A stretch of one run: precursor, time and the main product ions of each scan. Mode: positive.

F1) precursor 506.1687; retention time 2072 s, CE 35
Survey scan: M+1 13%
```
- 253.110 (100)
- 254.277 (72)
- 414.234 (22)
- 489.292 (16)
- 374.329 (12)
- 250.075 (11)
- 354.754 (10)
- 426.043 (8)
- 226.228 (8)
- 469.804 (7)
- 460.177 (7)
- 184.157 (6)
- 464.827 (6)
- 393.029 (6)
- 186.105 (5)
- 328.775 (5)
- 205.101 (5)
- 478.542 (4)
- 353.395 (3)
```

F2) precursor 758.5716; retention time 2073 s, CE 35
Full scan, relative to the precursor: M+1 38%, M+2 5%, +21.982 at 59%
```
- 502.151 (100)
- 496.404 (84)
- 478.485 (38)
- 306.283 (22)
- 575.411 (17)
- 520.670 (13)
- 520.042 (12)
- 580.291 (10)
- 487.109 (8)
- 578.167 (4)
```

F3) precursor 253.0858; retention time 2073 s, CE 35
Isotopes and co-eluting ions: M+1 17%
```
- 151.067 (100)
- 238.250 (21)
- 225.218 (13)
- 197.186 (8)
- 151.932 (7)
- 239.178 (5)
- 185.150 (5)
- 103.091 (5)
- 167.150 (5)
- 182.159 (3)
- 226.050 (3)
```

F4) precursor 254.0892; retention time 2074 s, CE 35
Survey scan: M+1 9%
```
- 152.104 (100)
- 239.201 (23)
- 130.087 (19)
- 198.250 (19)
- 226.129 (16)
- 153.109 (10)
- 227.280 (9)
- 179.890 (9)
- 240.038 (9)
- 170.162 (8)
- 168.202 (8)
- 123.971 (7)
- 238.191 (6)
- 192.246 (5)
- 120.001 (4)
- 166.217 (3)
- 195.222 (3)
```

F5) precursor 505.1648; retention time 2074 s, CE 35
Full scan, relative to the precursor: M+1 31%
```
- 253.157 (100)
- 487.069 (19)
- 469.544 (15)
- 409.355 (13)
- 459.293 (11)
- 407.363 (11)
- 445.352 (10)
- 243.077 (9)
- 486.443 (7)
- 443.525 (7)
- 488.962 (6)
- 299.143 (6)
- 489.830 (6)
- 343.166 (5)
- 403.277 (4)
- 285.067 (4)
- 179.112 (4)
- 419.131 (4)
- 415.077 (4)
- 333.315 (3)
```

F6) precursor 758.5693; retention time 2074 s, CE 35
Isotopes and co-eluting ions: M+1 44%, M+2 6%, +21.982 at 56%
```
- 478.344 (100)
- 496.345 (56)
- 502.454 (50)
- 575.759 (29)
- 443.206 (17)
- 617.650 (9)
- 660.530 (8)
- 573.360 (8)
- 698.327 (7)
```

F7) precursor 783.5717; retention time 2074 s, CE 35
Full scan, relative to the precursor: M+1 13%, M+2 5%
```
- 503.216 (100)
- 502.233 (80)
- 520.449 (52)
- 646.528 (34)
- 708.269 (26)
- 521.282 (24)
- 554.189 (16)
- 614.209 (7)
- 600.672 (7)
- 537.602 (6)
- 553.392 (6)
- 727.680 (6)
- 725.397 (5)
- 765.326 (5)
- 444.408 (4)
```

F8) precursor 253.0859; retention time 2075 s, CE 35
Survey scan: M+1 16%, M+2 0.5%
```
- 151.087 (100)
- 238.108 (30)
- 225.195 (18)
- 185.161 (11)
- 197.042 (10)
- 239.112 (8)
- 152.075 (7)
- 193.032 (6)
- 235.182 (4)
- 179.195 (3)
- 94.862 (3)
```

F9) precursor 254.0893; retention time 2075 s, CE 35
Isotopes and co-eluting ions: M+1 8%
```
- 151.072 (100)
- 152.107 (88)
- 239.145 (27)
- 240.030 (10)
- 186.187 (4)
- 129.113 (3)
```

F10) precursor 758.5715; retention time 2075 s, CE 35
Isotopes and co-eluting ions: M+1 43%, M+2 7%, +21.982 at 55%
```
- 502.434 (100)
- 496.472 (75)
- 478.225 (74)
- 557.592 (31)
- 575.659 (20)
- 617.338 (19)
- 520.517 (15)
- 279.028 (10)
- 598.616 (7)
- 573.006 (7)
- 531.811 (6)
- 446.237 (5)
```

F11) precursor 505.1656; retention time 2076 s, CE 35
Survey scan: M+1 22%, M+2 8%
```
- 487.255 (100)
- 418.237 (77)
- 362.287 (71)
- 445.225 (70)
- 466.955 (62)
- 437.876 (51)
- 483.294 (51)
- 390.719 (46)
- 252.933 (45)
- 461.288 (45)
- 466.225 (32)
- 482.029 (29)
- 488.507 (28)
- 243.090 (27)
- 459.522 (27)
- 323.359 (26)
- 441.348 (24)
- 358.177 (19)
- 407.198 (19)
- 422.206 (18)
- 431.436 (16)
- 351.350 (14)
- 477.040 (13)
- 218.187 (13)
- 460.548 (12)
- 249.198 (12)
- 447.458 (12)
- 446.332 (11)
```

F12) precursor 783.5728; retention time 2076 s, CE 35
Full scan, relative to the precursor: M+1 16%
```
- 502.119 (100)
- 520.495 (70)
- 503.259 (58)
- 521.381 (38)
- 600.439 (18)
- 765.443 (18)
- 574.215 (15)
- 447.390 (14)
- 404.369 (13)
- 506.704 (13)
- 599.477 (11)
- 642.208 (8)
- 510.126 (7)
- 444.442 (5)
- 320.278 (4)
- 635.233 (4)
- 638.046 (3)
```

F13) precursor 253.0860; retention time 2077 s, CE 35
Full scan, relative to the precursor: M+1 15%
```
- 151.124 (100)
- 238.202 (18)
- 129.132 (8)
- 239.298 (6)
- 234.845 (4)
```

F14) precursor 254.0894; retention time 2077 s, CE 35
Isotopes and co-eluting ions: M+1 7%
```
- 152.095 (100)
- 151.073 (97)
- 226.237 (32)
- 239.159 (28)
- 130.021 (20)
- 180.089 (13)
- 186.174 (11)
- 103.135 (10)
- 167.142 (9)
- 197.965 (9)
- 129.156 (8)
- 240.171 (7)
- 169.139 (7)
- 208.176 (6)
- 179.067 (5)
- 236.181 (5)
- 170.123 (4)
- 244.844 (4)
- 176.074 (3)
- 227.227 (3)
- 238.089 (3)
```

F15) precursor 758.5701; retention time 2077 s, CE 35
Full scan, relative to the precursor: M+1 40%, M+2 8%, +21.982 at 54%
```
- 502.349 (100)
- 437.504 (46)
- 496.243 (46)
- 478.427 (31)
- 740.561 (19)
- 520.249 (14)
- 595.661 (10)
- 575.073 (10)
- 496.871 (7)
- 281.144 (6)
- 319.259 (5)
- 554.739 (5)
```

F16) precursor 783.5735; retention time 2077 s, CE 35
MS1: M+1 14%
```
- 503.368 (100)
- 521.311 (76)
- 520.101 (71)
- 502.227 (65)
- 739.606 (47)
- 355.766 (36)
- 749.544 (22)
- 600.382 (22)
- 597.319 (21)
- 724.062 (18)
- 765.823 (17)
- 478.472 (14)
- 341.231 (13)
- 685.517 (13)
- 681.408 (11)
- 403.972 (8)
- 505.480 (7)
```

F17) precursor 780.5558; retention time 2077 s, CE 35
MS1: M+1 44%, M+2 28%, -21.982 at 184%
```
- 721.452 (100)
- 502.296 (83)
- 500.368 (66)
- 518.211 (20)
- 697.461 (19)
- 520.117 (15)
- 599.934 (14)
- 597.339 (13)
- 469.336 (10)
- 531.443 (9)
- 464.450 (9)
- 472.063 (7)
- 762.220 (5)
- 734.823 (5)
- 412.219 (4)
```

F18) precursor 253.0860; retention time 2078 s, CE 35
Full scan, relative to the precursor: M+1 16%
```
- 151.121 (100)
- 238.103 (16)
- 225.263 (8)
- 197.185 (8)
- 239.223 (6)
- 152.059 (6)
- 129.106 (5)
- 179.187 (4)
```

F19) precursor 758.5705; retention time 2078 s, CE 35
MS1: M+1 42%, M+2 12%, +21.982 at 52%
```
- 502.452 (100)
- 496.499 (57)
- 733.134 (48)
- 471.929 (46)
- 575.184 (42)
- 478.333 (38)
- 651.416 (24)
- 476.238 (13)
- 702.415 (8)
- 617.328 (7)
- 446.942 (7)
- 578.060 (7)
- 599.140 (6)
- 586.842 (5)
- 573.658 (4)
```

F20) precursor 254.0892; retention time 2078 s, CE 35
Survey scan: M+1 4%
```
- 151.125 (100)
- 152.134 (80)
- 240.122 (28)
- 239.106 (17)
- 130.061 (14)
- 198.199 (10)
- 226.134 (8)
- 129.152 (5)
- 167.117 (3)
- 104.135 (3)
- 208.074 (3)
- 236.194 (3)
```

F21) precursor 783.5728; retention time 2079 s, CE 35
```
- 520.473 (100)
- 502.151 (97)
- 503.299 (53)
- 600.079 (47)
- 521.471 (40)
- 709.506 (39)
- 724.301 (32)
- 597.800 (24)
- 721.155 (20)
- 607.102 (17)
- 443.247 (15)
- 283.282 (15)
- 626.518 (13)
- 427.402 (13)
- 504.219 (10)
- 765.117 (8)
- 558.934 (7)
- 739.645 (6)
- 693.496 (6)
```

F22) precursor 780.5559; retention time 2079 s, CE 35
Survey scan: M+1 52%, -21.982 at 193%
```
- 721.347 (100)
- 518.283 (76)
- 502.330 (73)
- 597.600 (69)
- 520.327 (44)
- 550.039 (34)
- 697.576 (21)
- 618.646 (14)
- 535.468 (12)
- 500.139 (10)
- 639.478 (9)
- 698.665 (8)
- 591.018 (7)
- 450.257 (6)
- 567.198 (5)
- 605.919 (5)
```

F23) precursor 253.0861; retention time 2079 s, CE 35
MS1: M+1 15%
```
- 151.145 (100)
- 129.053 (12)
- 225.141 (11)
- 238.165 (8)
- 179.125 (6)
- 194.111 (5)
- 239.054 (5)
- 235.101 (4)
- 152.141 (4)
- 140.830 (3)
```

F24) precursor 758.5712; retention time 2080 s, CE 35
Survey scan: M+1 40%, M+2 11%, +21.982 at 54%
```
- 502.584 (100)
- 496.258 (74)
- 520.500 (34)
- 586.394 (33)
- 365.173 (25)
- 555.338 (20)
- 617.563 (20)
- 299.007 (19)
- 726.310 (14)
- 341.063 (8)
```

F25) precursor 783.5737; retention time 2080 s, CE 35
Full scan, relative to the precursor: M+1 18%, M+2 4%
```
- 502.424 (100)
- 503.476 (84)
- 698.398 (60)
- 409.257 (47)
- 737.160 (46)
- 554.078 (42)
- 455.108 (32)
- 520.390 (31)
- 443.303 (25)
- 621.122 (25)
- 670.933 (23)
- 521.240 (22)
- 765.394 (18)
- 446.512 (15)
- 415.246 (14)
- 600.537 (12)
- 709.476 (10)
- 504.493 (9)
- 333.041 (9)
- 558.197 (7)
```

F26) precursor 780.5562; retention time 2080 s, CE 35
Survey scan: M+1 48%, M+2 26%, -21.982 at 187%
```
- 721.219 (100)
- 500.429 (52)
- 502.561 (49)
- 741.134 (35)
- 474.344 (34)
- 398.248 (30)
- 518.300 (20)
- 697.241 (20)
- 479.696 (18)
- 752.623 (16)
- 520.104 (14)
- 597.289 (12)
- 763.611 (10)
- 617.766 (10)
- 364.170 (9)
- 459.415 (8)
- 598.069 (7)
- 722.240 (6)
- 680.132 (6)
- 436.164 (6)
```

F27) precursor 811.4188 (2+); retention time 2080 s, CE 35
```
- 736.760 (100)
- 680.245 (50)
- 737.461 (33)
- 1165.540 (20)
- 788.513 (20)
- 722.925 (15)
- 680.981 (14)
- 666.349 (10)
- 1066.523 (8)
- 1222.471 (8)
- 1164.505 (7)
- 793.975 (7)
- 1166.611 (6)
- 667.048 (5)
- 728.449 (4)
- 995.330 (4)
- 727.756 (4)
- 801.862 (3)
- 1221.396 (3)
- 793.278 (3)
- 1223.579 (3)
```

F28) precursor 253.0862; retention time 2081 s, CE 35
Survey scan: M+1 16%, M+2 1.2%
```
- 151.085 (100)
- 238.122 (33)
- 129.033 (15)
- 167.143 (14)
- 239.153 (10)
- 197.081 (10)
- 225.254 (8)
- 127.128 (6)
- 190.121 (4)
```

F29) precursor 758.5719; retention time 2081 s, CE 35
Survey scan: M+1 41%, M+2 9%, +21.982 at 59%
```
- 496.301 (100)
- 502.290 (94)
- 478.371 (91)
- 575.577 (84)
- 520.416 (28)
- 453.163 (22)
- 617.507 (14)
- 222.940 (9)
- 560.509 (7)
- 443.506 (7)
```

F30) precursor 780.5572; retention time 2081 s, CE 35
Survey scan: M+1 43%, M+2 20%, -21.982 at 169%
```
- 500.373 (100)
- 596.977 (96)
- 721.443 (93)
- 502.420 (86)
- 520.253 (79)
- 762.856 (69)
- 518.458 (53)
- 597.631 (35)
- 554.780 (28)
- 608.239 (26)
- 763.885 (26)
- 548.964 (17)
- 607.208 (15)
- 317.223 (12)
- 697.454 (11)
- 680.146 (11)
- 582.480 (8)
- 486.591 (8)
- 440.823 (8)
- 742.080 (7)
- 456.470 (6)
```

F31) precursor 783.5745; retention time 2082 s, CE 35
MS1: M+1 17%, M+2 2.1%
```
- 503.437 (100)
- 502.394 (80)
- 520.137 (67)
- 521.326 (64)
- 558.628 (54)
- 470.458 (24)
- 679.779 (17)
- 737.469 (16)
- 767.763 (14)
- 642.477 (10)
- 407.708 (10)
- 654.236 (10)
- 487.894 (8)
- 600.320 (7)
- 561.086 (6)
- 522.350 (5)
```

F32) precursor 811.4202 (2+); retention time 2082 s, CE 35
```
- 736.746 (100)
- 680.219 (54)
- 737.455 (31)
- 788.526 (26)
- 1165.566 (19)
- 680.985 (12)
- 666.109 (12)
- 793.756 (11)
- 722.722 (10)
- 1066.438 (10)
- 1164.653 (10)
- 1222.573 (9)
- 666.872 (5)
- 1166.459 (5)
- 728.111 (5)
- 1065.456 (5)
- 1223.613 (4)
- 802.255 (4)
- 671.488 (4)
- 1221.598 (4)
- 995.532 (4)
- 994.498 (3)
```

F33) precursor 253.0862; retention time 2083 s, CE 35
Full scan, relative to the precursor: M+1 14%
```
- 151.125 (100)
- 129.034 (15)
- 238.129 (14)
- 225.198 (11)
- 167.201 (8)
- 197.224 (7)
- 207.044 (6)
- 152.114 (4)
```

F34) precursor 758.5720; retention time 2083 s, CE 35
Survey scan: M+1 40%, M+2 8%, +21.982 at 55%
```
- 502.358 (100)
- 478.292 (73)
- 496.262 (46)
- 575.373 (44)
- 573.543 (30)
- 443.386 (27)
- 722.296 (15)
- 587.313 (12)
- 392.307 (10)
```

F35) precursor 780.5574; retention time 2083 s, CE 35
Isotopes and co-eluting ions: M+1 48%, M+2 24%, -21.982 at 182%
```
- 721.515 (100)
- 500.252 (68)
- 697.355 (54)
- 502.416 (48)
- 745.221 (38)
- 597.391 (28)
- 518.480 (19)
- 268.947 (18)
- 520.415 (15)
- 644.565 (13)
- 762.327 (13)
- 764.525 (10)
- 665.476 (8)
- 682.266 (4)
- 483.203 (4)
- 445.985 (3)
```

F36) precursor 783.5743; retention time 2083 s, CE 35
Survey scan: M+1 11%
```
- 520.341 (100)
- 503.436 (87)
- 502.563 (78)
- 521.438 (55)
- 690.874 (19)
- 685.192 (16)
- 471.107 (15)
- 600.512 (14)
- 363.094 (13)
- 473.152 (12)
- 647.286 (12)
- 723.322 (12)
- 642.423 (10)
- 709.135 (9)
- 690.139 (9)
- 456.342 (8)
- 529.211 (8)
- 598.474 (8)
- 319.386 (7)
- 481.032 (5)
```

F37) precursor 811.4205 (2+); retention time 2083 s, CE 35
```
- 736.782 (100)
- 680.522 (58)
- 737.554 (33)
- 788.549 (25)
- 1165.558 (19)
- 666.228 (15)
- 722.873 (12)
- 679.819 (12)
- 1066.463 (11)
- 1222.567 (8)
- 723.548 (7)
- 1164.645 (7)
- 728.303 (7)
- 794.168 (6)
- 666.988 (6)
- 1221.510 (6)
- 1166.513 (5)
- 1065.405 (5)
- 1223.626 (4)
- 802.381 (4)
- 793.190 (3)
- 671.474 (3)
- 995.420 (3)
```

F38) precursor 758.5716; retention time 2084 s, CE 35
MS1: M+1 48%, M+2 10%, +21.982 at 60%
```
- 502.472 (100)
- 496.521 (98)
- 478.432 (59)
- 520.267 (33)
- 677.420 (27)
- 740.425 (23)
- 727.827 (16)
- 712.673 (15)
- 340.967 (12)
- 741.558 (9)
- 429.004 (9)
- 358.100 (8)
- 738.818 (5)
- 419.206 (4)
```

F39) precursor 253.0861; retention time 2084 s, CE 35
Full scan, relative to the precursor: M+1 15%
```
- 151.067 (100)
- 225.240 (12)
- 238.107 (12)
- 128.974 (11)
- 239.187 (11)
- 152.066 (7)
- 235.046 (6)
- 169.188 (6)
- 197.015 (5)
- 185.091 (5)
- 230.100 (4)
- 167.034 (4)
- 207.061 (3)
- 195.107 (3)
```

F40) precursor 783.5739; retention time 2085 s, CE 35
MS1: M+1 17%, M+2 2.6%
```
- 502.341 (100)
- 520.344 (83)
- 503.380 (59)
- 521.357 (40)
- 765.315 (15)
- 643.453 (11)
- 739.600 (9)
- 556.340 (7)
- 671.550 (7)
- 358.135 (6)
- 442.972 (5)
- 600.307 (5)
- 530.365 (3)
```

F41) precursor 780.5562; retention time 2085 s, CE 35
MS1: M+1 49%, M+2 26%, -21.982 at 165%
```
- 721.291 (100)
- 502.345 (77)
- 500.248 (73)
- 520.405 (52)
- 597.339 (46)
- 518.250 (33)
- 548.385 (23)
- 762.186 (21)
- 758.840 (19)
- 649.465 (12)
- 763.685 (11)
- 596.388 (10)
- 719.966 (7)
- 595.502 (4)
```

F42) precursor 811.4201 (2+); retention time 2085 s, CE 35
```
- 736.894 (100)
- 680.523 (37)
- 788.434 (16)
- 679.923 (14)
- 1165.504 (14)
- 722.943 (12)
- 666.174 (9)
- 793.709 (7)
- 1164.512 (7)
- 1066.538 (6)
- 1222.512 (6)
- 1166.600 (6)
- 737.924 (5)
- 667.057 (5)
- 1065.491 (3)
- 995.473 (3)
```

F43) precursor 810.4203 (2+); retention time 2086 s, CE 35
```
- 736.269 (100)
- 736.951 (95)
- 679.801 (54)
- 680.511 (48)
- 788.025 (36)
- 1164.516 (31)
- 722.547 (19)
- 1165.561 (16)
- 1221.548 (15)
- 1065.448 (15)
- 665.809 (14)
- 793.120 (14)
- 666.630 (9)
- 1222.569 (8)
- 728.005 (7)
- 994.410 (7)
- 1066.560 (6)
- 793.867 (4)
- 308.268 (4)
- 788.901 (4)
- 456.212 (4)
- 723.462 (4)
- 538.362 (4)
- 727.335 (3)
- 671.327 (3)
```

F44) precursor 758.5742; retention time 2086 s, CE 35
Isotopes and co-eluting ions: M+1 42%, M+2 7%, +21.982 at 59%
```
- 502.340 (100)
- 496.504 (90)
- 478.383 (66)
- 575.644 (30)
- 658.026 (25)
- 265.263 (14)
- 616.134 (14)
- 281.299 (14)
- 520.552 (9)
- 443.398 (7)
- 455.246 (7)
```

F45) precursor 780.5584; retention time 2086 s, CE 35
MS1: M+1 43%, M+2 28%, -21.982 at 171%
```
- 721.426 (100)
- 520.553 (80)
- 502.309 (76)
- 500.370 (73)
- 597.455 (46)
- 518.340 (26)
- 456.319 (23)
- 615.917 (15)
- 669.005 (14)
- 716.905 (11)
- 754.339 (8)
- 319.245 (7)
- 337.305 (7)
- 572.190 (6)
- 696.457 (6)
- 258.250 (5)
- 406.172 (4)
- 322.800 (4)
```

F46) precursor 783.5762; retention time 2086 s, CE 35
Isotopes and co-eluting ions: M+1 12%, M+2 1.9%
```
- 503.505 (100)
- 502.370 (87)
- 520.266 (46)
- 521.530 (42)
- 672.338 (39)
- 750.987 (32)
- 699.407 (20)
- 598.897 (17)
- 600.694 (14)
- 522.447 (13)
- 698.576 (12)
- 576.371 (11)
- 351.295 (10)
- 679.433 (10)
- 406.044 (9)
- 552.318 (8)
- 595.325 (6)
```

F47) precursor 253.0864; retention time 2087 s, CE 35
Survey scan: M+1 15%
```
- 151.045 (100)
- 238.121 (21)
- 129.134 (15)
- 224.998 (13)
- 239.105 (11)
- 197.060 (6)
- 152.029 (6)
- 235.007 (4)
- 109.077 (4)
- 193.107 (3)
- 181.948 (3)
```

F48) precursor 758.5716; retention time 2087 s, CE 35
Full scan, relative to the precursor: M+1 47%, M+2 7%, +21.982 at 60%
```
- 502.388 (100)
- 496.374 (69)
- 713.648 (18)
- 476.123 (18)
- 433.289 (17)
- 337.208 (16)
- 575.410 (9)
- 634.448 (8)
```

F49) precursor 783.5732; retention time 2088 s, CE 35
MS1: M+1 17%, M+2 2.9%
```
- 502.382 (100)
- 478.157 (72)
- 521.376 (65)
- 466.761 (57)
- 503.173 (54)
- 503.800 (53)
- 550.676 (49)
- 600.327 (32)
- 598.525 (18)
- 740.638 (14)
- 653.690 (11)
- 453.250 (9)
- 664.238 (8)
- 520.203 (7)
```

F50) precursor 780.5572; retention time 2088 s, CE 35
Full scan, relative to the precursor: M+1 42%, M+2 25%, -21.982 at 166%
```
- 502.402 (100)
- 500.506 (82)
- 518.352 (73)
- 721.454 (50)
- 520.345 (34)
- 516.664 (22)
- 593.584 (20)
- 582.190 (17)
- 253.232 (14)
- 729.546 (13)
- 618.585 (12)
- 437.954 (9)
- 597.524 (8)
- 697.326 (8)
- 245.199 (7)
- 360.106 (7)
- 254.030 (4)
```

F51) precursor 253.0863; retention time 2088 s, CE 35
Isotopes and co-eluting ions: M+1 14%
```
- 151.096 (100)
- 129.100 (20)
- 235.166 (15)
- 238.043 (14)
- 152.010 (9)
- 239.206 (9)
- 207.018 (9)
- 157.202 (8)
- 225.133 (7)
- 123.161 (7)
- 107.066 (7)
- 251.110 (6)
- 194.117 (5)
- 127.108 (4)
- 185.104 (4)
- 130.084 (4)
- 195.084 (3)
```

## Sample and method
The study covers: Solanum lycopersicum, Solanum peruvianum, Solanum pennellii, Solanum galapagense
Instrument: LTQ-FT (Thermo Fisher Scientific)
Run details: tissue: fruit; cultivar: LA1408; organism: Solanum galapagense
Study: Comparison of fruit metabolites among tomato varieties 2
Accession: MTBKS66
